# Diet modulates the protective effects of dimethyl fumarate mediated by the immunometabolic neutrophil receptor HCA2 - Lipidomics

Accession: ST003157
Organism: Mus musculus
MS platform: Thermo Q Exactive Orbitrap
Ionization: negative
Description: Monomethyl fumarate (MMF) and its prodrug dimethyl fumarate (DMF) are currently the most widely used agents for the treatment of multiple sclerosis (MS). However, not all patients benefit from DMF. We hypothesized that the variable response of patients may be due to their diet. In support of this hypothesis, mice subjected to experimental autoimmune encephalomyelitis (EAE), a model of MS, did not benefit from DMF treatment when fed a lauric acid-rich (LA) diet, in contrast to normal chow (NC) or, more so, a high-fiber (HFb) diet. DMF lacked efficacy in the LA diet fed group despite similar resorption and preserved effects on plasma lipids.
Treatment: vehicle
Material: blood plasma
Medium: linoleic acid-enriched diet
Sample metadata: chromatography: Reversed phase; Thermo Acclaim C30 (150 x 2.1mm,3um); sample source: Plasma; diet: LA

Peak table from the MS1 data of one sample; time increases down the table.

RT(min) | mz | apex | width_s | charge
20.41 | 632.925 | 9.5e4 | 22 | -
20.41 | 630.887 | 9.3e4 | 22 | -
20.41 | 701.102 | 7.9e4 | 25 | 1
20.41 | 673.877 | 7.8e4 | 22 | 1
20.41 | 512.879 | 7.2e4 | 22 | -
20.41 | 1110.909 | 6.9e4 | 13 | 1
20.41 | 769.089 | 6.5e4 | 22 | 1
20.41 | 562.899 | 6.2e4 | 22 | -
20.41 | 603.917 | 5.8e4 | 22 | 1
20.41 | 820.893 | 5.7e4 | 22 | -
20.41 | 995.843 | 5.2e4 | 16 | -
20.41 | 768.900 | 5.1e4 | 19 | -
20.41 | 590.903 | 4.9e4 | 22 | -
20.41 | 646.941 | 4.7e4 | 22 | -
20.41 | 1256.908 | 4.6e4 | 11 | -
20.41 | 636.830 | 4.4e4 | 22 | -
20.41 | 568.841 | 4.3e4 | 22 | -
20.41 | 946.840 | 4.0e4 | 49 | -
20.45 | 724.874 | 5.7e5 | 22 | 1
20.45 | 928.836 | 3.6e5 | 19 | 1
20.45 | 792.861 | 3.5e5 | 22 | 1
20.45 | 738.890 | 2.9e5 | 22 | 1
20.45 | 860.849 | 2.4e5 | 22 | 1
20.45 | 806.877 | 2.1e5 | 22 | -
20.45 | 952.836 | 2.0e5 | 14 | 1
20.45 | 942.852 | 1.2e5 | 25 | -
20.45 | 918.808 | 1.1e5 | 19 | 1
20.45 | 850.820 | 1.0e5 | 19 | -
20.45 | 565.127 | 9.3e4 | 78 | 1
20.45 | 1010.840 | 9.0e4 | 22 | -
20.45 | 766.861 | 8.5e4 | 19 | -
20.45 | 698.874 | 8.5e4 | 22 | -
20.45 | 700.913 | 8.1e4 | 19 | -
20.45 | 752.905 | 7.8e4 | 22 | -
20.45 | 796.848 | 7.4e4 | 22 | -
20.45 | 970.826 | 7.3e4 | 19 | 1
20.45 | 716.842 | 7.2e4 | 19 | -
20.45 | 741.865 | 6.4e4 | 19 | -
20.45 | 888.881 | 6.3e4 | 22 | -
20.45 | 834.850 | 5.9e4 | 22 | -
20.45 | 1401.979 | 5.1e4 | 19 | 1
20.45 | 712.890 | 5.0e4 | 22 | -
20.45 | 780.877 | 5.0e4 | 19 | -
20.45 | 905.064 | 4.9e4 | 19 | -
20.45 | 809.851 | 4.6e4 | 22 | -
20.45 | 782.914 | 4.5e4 | 19 | -
20.45 | 619.904 | 4.4e4 | 22 | -
20.45 | 687.892 | 4.0e4 | 22 | -
20.45 | 714.928 | 3.9e4 | 22 | -
20.50 | 1094.920 | 3.3e5 | 14 | -
20.50 | 954.850 | 2.6e5 | 14 | 1
20.50 | 876.803 | 1.9e5 | 14 | 1
20.50 | 714.457 | 1.7e5 | 11 | -
20.50 | 686.426 | 1.5e5 | 11 | -
20.50 | 704.428 | 1.2e5 | 8 | -
20.50 | 676.397 | 1.1e5 | 11 | -
20.50 | 605.889 | 1.1e5 | 22 | -
20.50 | 1162.907 | 1.0e5 | 8 | -
20.50 | 742.488 | 9.8e4 | 14 | -
20.50 | 633.115 | 8.6e4 | 47 | -
20.50 | 728.861 | 8.5e4 | 22 | -
20.50 | 1427.996 | 6.0e4 | 25 | 1
20.50 | 944.818 | 4.9e4 | 16 | -
20.54 | 497.139 | 9.4e4 | 52 | -
20.54 | 945.827 | 6.5e4 | 16 | -
20.54 | 837.077 | 5.2e4 | 22 | -
20.54 | 1461.859 | 5.1e4 | 14 | 1
20.54 | 990.853 | 4.7e4 | 25 | -
20.54 | 1529.845 | 4.3e4 | 19 | 1
20.54 | 519.150 | 4.2e4 | 60 | -
20.54 | 1024.860 | 4.1e4 | 22 | 1
20.54 | 593.589 | 3.9e4 | 71 | 1
20.59 | 1121.924 | 6.1e5 | 25 | 1
20.59 | 1189.912 | 1.9e5 | 19 | 1
20.59 | 561.562 | 1.9e5 | 11 | -
20.59 | 1257.896 | 1.2e5 | 14 | 1
20.59 | 1163.896 | 1.2e5 | 25 | 1
20.59 | 878.816 | 9.8e4 | 14 | 1
20.59 | 429.151 | 8.2e4 | 63 | -
20.59 | 922.845 | 8.0e4 | 16 | 1
20.59 | 1325.884 | 7.9e4 | 14 | 1
20.59 | 998.878 | 6.8e4 | 11 | 1
20.59 | 1393.871 | 6.8e4 | 14 | 1
20.59 | 866.767 | 6.5e4 | 14 | 1
20.59 | 1231.882 | 6.3e4 | 16 | 1
20.59 | 824.772 | 5.4e4 | 8 | -
20.59 | 1299.867 | 4.7e4 | 16 | 1
20.59 | 1367.856 | 4.0e4 | 14 | 1
20.63 | 1095.908 | 4.6e5 | 25 | 1
20.63 | 948.861 | 8.3e4 | 17 | 1
20.68 | 966.850 | 1.8e5 | 14 | 1
20.68 | 731.693 | 8.4e4 | 11 | -
20.68 | 890.818 | 6.3e4 | 16 | 1
20.68 | 974.876 | 5.4e4 | 22 | 1
20.73 | 875.735 | 6.9e4 | 11 | -
20.73 | 901.751 | 6.9e4 | 11 | -
20.73 | 916.834 | 6.3e4 | 19 | 1
20.73 | 1069.890 | 6.3e4 | 22 | 1
20.73 | 1454.009 | 3.9e4 | 36 | 1
20.77 | 1053.886 | 1.9e5 | 11 | 1
20.77 | 1004.866 | 7.8e4 | 11 | 1
20.77 | 943.854 | 7.1e4 | 16 | -
20.77 | 1403.994 | 6.1e4 | 19 | 1
20.82 | 361.163 | 7.4e5 | 65 | 1
20.82 | 930.851 | 5.0e5 | 16 | 1
20.82 | 1430.010 | 8.5e4 | 19 | 1
20.82 | 1456.024 | 5.7e4 | 22 | 1
20.86 | 980.866 | 5.7e5 | 14 | 1
20.86 | 904.835 | 2.7e5 | 14 | 1
20.86 | 961.788 | 5.8e4 | 8 | -
20.86 | 970.836 | 5.1e4 | 14 | 1
20.86 | 621.620 | 4.3e4 | 70 | 1
20.91 | 588.898 | 6.7e5 | 16 | 1
20.91 | 520.910 | 6.5e5 | 16 | 1
20.91 | 656.886 | 3.4e5 | 14 | 1
20.91 | 602.914 | 2.8e5 | 16 | 1
20.91 | 452.923 | 2.6e5 | 16 | 1
20.91 | 534.926 | 2.5e5 | 16 | 1
20.91 | 724.873 | 1.8e5 | 16 | -
20.91 | 670.902 | 1.6e5 | 21 | 1
20.91 | 578.869 | 1.5e5 | 16 | -
20.91 | 510.881 | 1.3e5 | 14 | -
20.91 | 792.861 | 1.2e5 | 14 | 1
20.91 | 384.935 | 1.2e5 | 16 | -
20.91 | 339.201 | 1.1e5 | 396 | -
20.91 | 316.947 | 1.0e5 | 14 | -
20.91 | 565.126 | 8.2e4 | 19 | 1
20.91 | 646.857 | 8.0e4 | 14 | -
20.91 | 806.876 | 7.4e4 | 16 | -
20.91 | 633.114 | 7.0e4 | 14 | -
20.91 | 714.844 | 6.5e4 | 14 | -
20.91 | 592.885 | 6.5e4 | 14 | -
20.91 | 968.864 | 6.3e4 | 25 | 1
20.91 | 616.929 | 5.9e4 | 21 | -
20.91 | 874.865 | 5.2e4 | 14 | -
20.91 | 548.942 | 4.9e4 | 19 | -
20.91 | 701.101 | 4.8e4 | 14 | -
20.91 | 537.901 | 4.7e4 | 14 | -
20.91 | 524.897 | 4.7e4 | 14 | -
20.91 | 512.878 | 4.5e4 | 14 | -
20.91 | 782.832 | 4.2e4 | 14 | -
20.95 | 956.866 | 4.5e5 | 19 | 1
20.95 | 1109.922 | 1.4e5 | 21 | 1
20.95 | 894.798 | 1.2e5 | 14 | 1
20.95 | 738.889 | 1.1e5 | 14 | -
20.95 | 860.849 | 9.2e4 | 14 | -
20.95 | 950.877 | 7.1e4 | 14 | 1
20.95 | 920.819 | 6.4e4 | 16 | 1
20.95 | 946.835 | 5.0e4 | 16 | 1
20.95 | 660.873 | 4.8e4 | 21 | -
20.95 | 632.925 | 4.8e4 | 14 | -
20.95 | 1083.905 | 4.6e4 | 21 | 1
20.95 | 1006.878 | 4.2e4 | 25 | 1
20.95 | 630.886 | 3.9e4 | 19 | -
21.00 | 785.739 | 8.3e4 | 11 | -
21.00 | 976.891 | 5.7e4 | 24 | 1
21.00 | 970.880 | 4.0e4 | 21 | 1
21.05 | 944.865 | 1.5e5 | 19 | 1
21.05 | 918.850 | 1.5e5 | 13 | 1
21.09 | 903.766 | 3.1e5 | 11 | -
21.09 | 929.782 | 1.5e5 | 11 | 1
21.09 | 759.723 | 1.4e5 | 11 | 1
21.09 | 589.592 | 1.2e5 | 11 | -
21.09 | 983.883 | 8.8e4 | 24 | -
21.09 | 877.751 | 4.6e4 | 10 | 1
21.09 | 352.853 | 4.1e4 | 8 | -
21.09 | 1432.020 | 4.1e4 | 32 | 1
21.13 | 1123.936 | 5.9e5 | 24 | 1
21.13 | 293.176 | 1.6e5 | 124 | -
21.13 | 1191.924 | 9.3e4 | 21 | 1
21.13 | 1458.037 | 3.9e4 | 32 | 1
21.18 | 932.865 | 5.0e5 | 13 | 1
21.18 | 958.881 | 4.8e5 | 19 | 1
21.18 | 1418.100 | 1.7e5 | 16 | 1
21.18 | 1097.920 | 1.4e5 | 21 | 1
21.22 | 984.893 | 4.6e4 | 24 | 1
21.26 | 978.906 | 4.1e4 | 14 | 1
21.31 | 946.881 | 1.4e5 | 14 | 1
21.31 | 972.896 | 5.1e4 | 16 | 1
21.31 | 649.651 | 5.0e4 | 49 | 1
21.36 | 787.755 | 1.1e5 | 11 | -
21.36 | 931.798 | 6.2e4 | 14 | -
21.40 | 378.153 | 6.3e4 | 8 | -
21.40 | 1554.150 | 5.6e4 | 8 | 1
21.40 | 429.150 | 5.5e4 | 11 | -
21.40 | 724.873 | 5.4e4 | 11 | -
21.40 | 497.138 | 5.3e4 | 14 | -
21.40 | 1111.936 | 5.0e4 | 28 | 1
21.40 | 565.125 | 4.0e4 | 11 | -
21.40 | 578.869 | 3.9e4 | 11 | -
21.45 | 1486.163 | 3.5e5 | 17 | 1
21.45 | 961.899 | 1.1e5 | 25 | 1
21.45 | 617.624 | 5.6e4 | 8 | -
21.68 | 1126.955 | 5.3e4 | 23 | 1
21.68 | 677.682 | 4.2e4 | 63 | 1
21.68 | 815.787 | 3.9e4 | 8 | -
21.73 | 1554.228 | 2.1e5 | 17 | 1
21.73 | 378.154 | 8.2e4 | 11 | 1
21.73 | 497.139 | 7.3e4 | 11 | 1
21.73 | 429.151 | 6.7e4 | 11 | 1
21.73 | 1622.215 | 4.4e4 | 11 | 1
21.77 | 588.899 | 9.6e5 | 12 | 1
21.77 | 520.911 | 7.7e5 | 14 | 1
21.77 | 656.886 | 6.5e5 | 8 | 1
21.77 | 724.874 | 4.6e5 | 8 | 1
21.77 | 602.914 | 3.9e5 | 8 | 1
21.77 | 534.926 | 2.9e5 | 14 | 1
21.77 | 792.862 | 2.9e5 | 8 | -
21.77 | 670.902 | 2.9e5 | 8 | -
21.77 | 578.870 | 2.5e5 | 8 | -
21.77 | 738.890 | 2.4e5 | 8 | -
21.77 | 646.858 | 2.0e5 | 8 | -
21.77 | 510.882 | 1.7e5 | 8 | -
21.77 | 714.845 | 1.7e5 | 8 | -
21.77 | 806.878 | 1.6e5 | 8 | -
21.77 | 860.850 | 1.5e5 | 8 | 1
21.77 | 384.936 | 1.2e5 | 12 | -
21.77 | 928.837 | 1.1e5 | 8 | -
21.77 | 782.833 | 1.0e5 | 8 | -
21.77 | 874.866 | 1.0e5 | 8 | -
21.77 | 316.948 | 1.0e5 | 12 | -
21.77 | 592.885 | 8.9e4 | 8 | -
21.77 | 660.873 | 8.8e4 | 8 | -
21.77 | 565.126 | 8.8e4 | 11 | -
21.77 | 632.925 | 8.7e4 | 8 | -
21.77 | 942.853 | 8.3e4 | 8 | -
21.77 | 728.861 | 7.9e4 | 8 | -
21.77 | 633.114 | 7.8e4 | 8 | -
21.77 | 701.102 | 7.8e4 | 14 | -
21.77 | 580.867 | 7.7e4 | 8 | 1
21.77 | 616.930 | 7.5e4 | 8 | -
21.77 | 850.820 | 7.3e4 | 8 | -
21.77 | 648.855 | 7.1e4 | 8 | -
21.77 | 564.937 | 7.1e4 | 8 | -
21.77 | 630.887 | 6.8e4 | 12 | -
21.77 | 796.848 | 6.6e4 | 8 | -
21.77 | 996.824 | 6.5e4 | 8 | -
21.77 | 684.917 | 6.4e4 | 8 | -
21.77 | 698.874 | 6.4e4 | 12 | -
21.77 | 524.898 | 6.1e4 | 8 | -
21.77 | 918.808 | 5.9e4 | 8 | -
21.77 | 512.879 | 5.6e4 | 8 | -
21.77 | 548.942 | 5.2e4 | 14 | -
21.77 | 496.950 | 5.0e4 | 12 | -
21.77 | 766.861 | 4.8e4 | 8 | -
21.77 | 986.796 | 4.8e4 | 8 | -
21.77 | 1010.841 | 4.7e4 | 12 | -
21.77 | 1064.812 | 4.5e4 | 8 | -
21.77 | 864.837 | 4.4e4 | 8 | -
21.77 | 442.895 | 3.9e4 | 8 | -
21.77 | 820.894 | 3.9e4 | 8 | -
22.05 | 315.042 | 8.8e4 | 63 | -
22.05 | 429.152 | 6.1e4 | 188 | -
22.10 | 497.140 | 8.1e4 | 194 | 1
22.10 | 378.154 | 7.0e4 | 31 | -
22.10 | 459.328 | 6.6e4 | 200 | -
22.10 | 311.202 | 5.0e4 | 122 | 1
22.15 | 673.878 | 1.0e5 | 299 | -
22.15 | 701.103 | 7.5e4 | 234 | 1
22.15 | 698.875 | 7.3e4 | 125 | -
22.15 | 768.902 | 7.0e4 | 88 | -
22.15 | 769.091 | 6.8e4 | 220 | -
22.15 | 636.831 | 5.7e4 | 28 | -
22.15 | 848.867 | 5.0e4 | 144 | -
22.15 | 687.894 | 4.6e4 | 118 | -
22.15 | 916.856 | 4.5e4 | 86 | -
22.15 | 712.892 | 4.3e4 | 129 | -
22.15 | 663.850 | 4.1e4 | 37 | -
22.15 | 662.872 | 4.0e4 | 91 | -
22.20 | 850.822 | 1.8e5 | 182 | -
22.20 | 1000.813 | 8.4e4 | 163 | 1
22.20 | 1054.783 | 7.5e4 | 273 | -
22.20 | 852.819 | 6.5e4 | 88 | -
22.20 | 904.879 | 5.4e4 | 48 | 1
22.20 | 988.793 | 4.4e4 | 112 | -
22.25 | 918.810 | 1.5e5 | 183 | 1
22.25 | 877.841 | 6.0e4 | 256 | 1
22.25 | 908.865 | 3.9e4 | 71 | -
22.30 | 578.871 | 3.0e5 | 168 | 1
22.30 | 510.883 | 2.0e5 | 141 | -
22.30 | 605.890 | 1.4e5 | 183 | -
22.30 | 796.850 | 1.3e5 | 161 | 1
22.30 | 660.874 | 1.2e5 | 168 | 1
22.30 | 648.856 | 9.3e4 | 129 | -
22.30 | 632.926 | 8.9e4 | 153 | -
22.30 | 784.832 | 8.8e4 | 82 | -
22.30 | 837.078 | 8.2e4 | 230 | 1
22.30 | 565.127 | 8.1e4 | 262 | 1
22.30 | 809.853 | 8.0e4 | 168 | 1
22.30 | 633.115 | 8.0e4 | 241 | -
22.30 | 834.851 | 7.8e4 | 94 | -
22.30 | 564.938 | 7.5e4 | 168 | -
22.30 | 700.914 | 7.3e4 | 148 | -
22.30 | 524.899 | 6.5e4 | 71 | -
22.30 | 512.880 | 6.2e4 | 76 | -
22.30 | 714.930 | 5.8e4 | 169 | -
22.30 | 758.870 | 5.6e4 | 218 | -
22.30 | 548.943 | 5.4e4 | 324 | -
22.30 | 772.807 | 5.4e4 | 38 | -
22.30 | 902.840 | 5.1e4 | 94 | -
22.30 | 739.896 | 5.1e4 | 218 | -
22.30 | 690.884 | 5.0e4 | 163 | -
22.30 | 823.870 | 4.8e4 | 182 | -
22.30 | 706.816 | 4.8e4 | 23 | -
22.30 | 496.951 | 4.2e4 | 166 | -
22.30 | 646.942 | 4.2e4 | 149 | -
22.34 | 646.859 | 2.9e5 | 168 | -
22.34 | 714.847 | 2.8e5 | 182 | 1
22.34 | 782.834 | 2.4e5 | 180 | -
22.34 | 728.862 | 1.3e5 | 170 | -
22.34 | 864.838 | 1.2e5 | 132 | 1
22.34 | 986.796 | 1.1e5 | 182 | -
22.34 | 592.887 | 1.0e5 | 168 | -
22.34 | 741.866 | 9.9e4 | 182 | -
22.34 | 537.902 | 9.8e4 | 219 | -
22.34 | 932.826 | 9.4e4 | 236 | 1
22.34 | 766.862 | 7.7e4 | 132 | -
22.34 | 630.888 | 7.1e4 | 124 | -
22.34 | 905.067 | 6.5e4 | 180 | 1
22.34 | 861.857 | 6.3e4 | 180 | -
22.34 | 836.890 | 6.1e4 | 68 | 1
22.34 | 929.844 | 5.8e4 | 37 | -
22.34 | 973.055 | 5.7e4 | 52 | 1
22.34 | 807.884 | 5.6e4 | 182 | -
22.34 | 704.819 | 5.6e4 | 33 | -
22.34 | 850.905 | 5.2e4 | 144 | -
22.34 | 782.916 | 5.2e4 | 182 | -
22.34 | 780.879 | 5.1e4 | 93 | -
22.34 | 442.895 | 5.0e4 | 72 | -
22.34 | 568.842 | 4.8e4 | 34 | -
22.34 | 619.906 | 4.6e4 | 166 | -
22.34 | 730.860 | 4.6e4 | 80 | -
22.34 | 755.881 | 4.6e4 | 169 | -
22.34 | 970.828 | 4.6e4 | 33 | -
22.34 | 875.873 | 4.4e4 | 134 | -
22.34 | 972.867 | 4.3e4 | 32 | -
22.34 | 562.900 | 4.1e4 | 83 | -
22.34 | 840.795 | 4.1e4 | 40 | -
22.34 | 1041.043 | 4.0e4 | 31 | 1
22.39 | 1068.798 | 6.4e4 | 188 | -
22.39 | 945.828 | 5.6e4 | 326 | 1
22.39 | 920.807 | 5.6e4 | 135 | -
22.39 | 826.859 | 4.9e4 | 147 | -
22.39 | 918.892 | 4.7e4 | 80 | -
22.39 | 1013.817 | 4.4e4 | 182 | -
22.39 | 891.858 | 4.0e4 | 215 | -
22.58 | 648.368 | 5.6e4 | 13 | 1
22.58 | 677.402 | 5.4e4 | 7 | -
22.58 | 844.587 | 4.0e4 | 14 | 1
23.27 | 658.396 | 9.9e4 | 8 | -
23.27 | 694.401 | 5.8e4 | 8 | -
23.52 | 676.398 | 2.4e5 | 6 | 1
23.52 | 686.427 | 2.2e5 | 6 | 1
23.52 | 704.430 | 1.8e5 | 6 | -
23.52 | 714.459 | 1.6e5 | 6 | 1
23.52 | 658.396 | 1.5e5 | 6 | 1
23.52 | 648.367 | 1.4e5 | 11 | 1
23.52 | 742.490 | 1.2e5 | 6 | -
23.52 | 732.461 | 1.2e5 | 13 | -
23.52 | 666.369 | 9.0e4 | 6 | -
23.52 | 438.099 | 9.0e4 | 6 | -
23.52 | 760.493 | 9.0e4 | 6 | 1
23.52 | 770.521 | 8.9e4 | 9 | 1
23.52 | 700.480 | 7.7e4 | 13 | -
23.52 | 788.524 | 6.6e4 | 13 | 1
23.52 | 816.555 | 6.3e4 | 9 | 1
23.52 | 798.553 | 6.2e4 | 12 | 1
23.52 | 706.428 | 6.2e4 | 18 | -
23.52 | 700.444 | 5.9e4 | 14 | -
23.52 | 826.585 | 5.6e4 | 12 | 1
23.52 | 428.071 | 5.4e4 | 10 | -
23.52 | 668.367 | 5.3e4 | 12 | -
23.52 | 420.842 | 5.3e4 | 9 | -
23.52 | 638.338 | 5.1e4 | 18 | -
23.52 | 734.460 | 5.0e4 | 15 | -
23.52 | 728.474 | 4.6e4 | 9 | -
23.52 | 1222.022 | 4.6e4 | 21 | 1
23.52 | 690.451 | 4.5e4 | 14 | -
23.52 | 844.587 | 4.4e4 | 12 | 1
23.52 | 672.448 | 4.2e4 | 9 | -
23.52 | 756.542 | 4.1e4 | 13 | -
23.52 | 928.682 | 4.1e4 | 17 | -
23.73 | 616.930 | 8.3e4 | 889 | -
23.90 | 1122.769 | 5.4e4 | 369 | -
23.92 | 731.885 | 4.3e4 | 122 | -
24.38 | 1164.958 | 4.6e4 | 183 | 1
25.22 | 1193.993 | 3.9e4 | 248 | -
25.71 | 634.889 | 4.2e4 | 36 | -
25.85 | 566.901 | 4.7e4 | 85 | -
26.16 | 1136.926 | 5.2e4 | 138 | 1
26.19 | 997.832 | 5.9e4 | 314 | -
26.48 | 567.856 | 9.1e4 | 8 | -
26.48 | 553.841 | 6.0e4 | 8 | -
26.66 | 1081.804 | 3.9e4 | 155 | -
26.80 | 1204.775 | 4.0e4 | 67 | -
26.87 | 666.369 | 7.0e4 | 12 | -
26.87 | 734.459 | 5.7e4 | 38 | -
26.87 | 690.450 | 5.7e4 | 12 | 1
26.87 | 1192.990 | 5.1e4 | 171 | -
26.87 | 679.398 | 4.1e4 | 12 | -
